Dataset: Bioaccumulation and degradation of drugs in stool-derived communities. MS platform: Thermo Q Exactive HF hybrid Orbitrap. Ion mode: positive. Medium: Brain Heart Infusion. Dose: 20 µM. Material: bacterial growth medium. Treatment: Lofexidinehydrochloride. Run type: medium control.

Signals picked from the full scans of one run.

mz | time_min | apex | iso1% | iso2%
72.0813 | 0.34 | 4.3e6 | - | -
238.2278 | 0.34 | 4.1e6 | - | -
464.7227 | 0.34 | 2.9e6 | 19 | 19
115.1232 | 0.34 | 2.9e6 | - | -
142.9620 | 0.34 | 2.8e6 | 15 | -
140.9618 | 0.34 | 2.4e6 | - | -
142.9591 | 0.34 | 2.3e6 | 19 | -
144.1383 | 0.34 | 1.9e6 | - | -
88.0761 | 0.34 | 1.9e6 | - | -
111.9686 | 0.34 | 1.8e6 | - | -
233.9148 | 0.34 | 1.8e6 | - | -
209.1843 | 0.34 | 1.6e6 | - | -
313.1437 | 0.34 | 1.5e6 | - | -
72.9376 | 0.34 | 1.5e6 | - | -
235.9131 | 0.34 | 1.5e6 | - | -
137.1073 | 0.34 | 1.4e6 | - | -
98.0967 | 0.34 | 1.3e6 | - | -
366.7984 | 0.34 | 1.3e6 | - | -
286.8916 | 0.34 | 1.3e6 | - | -
129.1024 | 0.34 | 1.1e6 | - | -
145.9792 | 0.34 | 1.0e6 | - | -
100.9325 | 0.34 | 9.6e5 | - | -
116.9721 | 0.34 | 8.9e5 | - | -
97.0764 | 0.34 | 8.6e5 | - | -
115.0949 | 0.34 | 8.5e5 | - | -
141.9531 | 0.34 | 8.2e5 | - | -
462.7275 | 0.34 | 7.6e5 | - | -
338.8032 | 0.34 | 7.4e5 | - | -
314.8495 | 0.34 | 7.4e5 | - | -
114.9643 | 0.34 | 7.2e5 | - | -
259.8940 | 0.34 | 7.1e5 | - | -
130.0976 | 0.34 | 7.0e5 | - | -
147.9774 | 0.34 | 6.0e5 | - | -
96.9616 | 0.34 | 5.7e5 | - | -
212.0740 | 0.34 | 5.3e5 | - | -
70.0656 | 0.34 | 5.3e5 | - | -
141.9651 | 0.34 | 5.1e5 | - | -
99.0109 | 0.34 | 4.9e5 | - | -
368.7936 | 0.34 | 4.9e5 | - | -
141.9276 | 0.34 | 4.6e5 | - | -
96.9723 | 0.34 | 4.6e5 | - | -
117.1388 | 0.34 | 4.5e5 | - | -
112.9562 | 0.34 | 4.5e5 | - | -
98.9695 | 0.34 | 4.1e5 | - | -
146.9478 | 0.34 | 3.9e5 | - | -
163.9907 | 0.34 | 3.6e5 | - | -
285.8936 | 0.34 | 4.0e6 | - | -
118.0654 | 0.34 | 3.5e6 | - | -
143.9592 | 0.34 | 3.4e6 | - | -
336.8027 | 0.34 | 3.1e6 | - | -
326.9202 | 0.34 | 2.6e6 | - | -
223.9884 | 0.34 | 2.3e6 | - | -
364.7976 | 0.34 | 1.8e6 | - | -
303.9041 | 0.34 | 1.7e6 | - | -
307.8997 | 0.34 | 1.6e6 | - | -
180.1595 | 0.34 | 1.6e6 | - | -
405.8243 | 0.34 | 1.5e6 | - | -
145.9544 | 0.34 | 1.3e6 | - | -
128.9509 | 0.34 | 1.2e6 | - | -
161.9698 | 0.34 | 1.2e6 | - | -
291.8843 | 0.34 | 1.1e6 | - | -
107.0706 | 0.34 | 1.0e6 | - | -
95.9738 | 0.34 | 9.8e5 | - | -
433.8194 | 0.34 | 9.8e5 | - | -
130.9665 | 0.34 | 7.5e5 | - | -
355.8763 | 0.34 | 7.3e5 | - | -
304.9026 | 0.34 | 6.0e5 | - | -
503.7536 | 0.34 | 5.5e5 | - | -
377.8293 | 0.34 | 5.4e5 | - | -
210.0584 | 0.34 | 5.3e5 | - | -
163.9649 | 0.34 | 4.9e5 | - | -
313.9289 | 0.34 | 4.8e5 | - | -
98.9618 | 0.34 | 4.5e5 | - | -
309.8952 | 0.34 | 4.5e5 | - | -
362.8023 | 0.34 | 4.2e5 | - | -
137.9878 | 0.34 | 3.8e5 | - | -
506.7509 | 0.34 | 3.8e5 | - | -
304.9162 | 0.34 | 3.8e5 | - | -
140.9958 | 0.35 | 2.5e6 | - | -
400.8453 | 0.35 | 5.7e5 | - | -
108.5178 | 0.35 | 5.6e5 | - | -
177.9799 | 0.35 | 5.1e5 | - | -
125.9724 | 0.35 | 5.1e5 | - | -
107.5176 | 0.35 | 4.5e5 | - | -
160.9645 | 0.35 | 4.4e5 | - | -
185.9833 | 0.35 | 4.4e5 | - | -
124.0871 | 0.36 | 3.3e6 | - | -
141.9834 | 0.36 | 2.2e6 | - | -
166.0976 | 0.36 | 1.5e6 | - | -
332.9110 | 0.36 | 1.0e6 | - | -
692.3457 | 0.36 | 7.9e5 | 49 | -
327.9184 | 0.36 | 7.7e5 | - | -
536.1659 | 0.36 | 1.1e6 | 49 | -
188.9787 | 0.36 | 1.1e6 | - | -
142.9912 | 0.36 | 9.9e5 | - | -
708.5118 | 0.36 | 9.3e5 | 49 | -
680.4804 | 0.36 | 8.5e5 | 47 | -
201.9911 | 0.36 | 8.4e5 | - | -
129.9588 | 0.36 | 6.6e5 | - | -
207.1242 | 0.36 | 4.8e5 | - | -
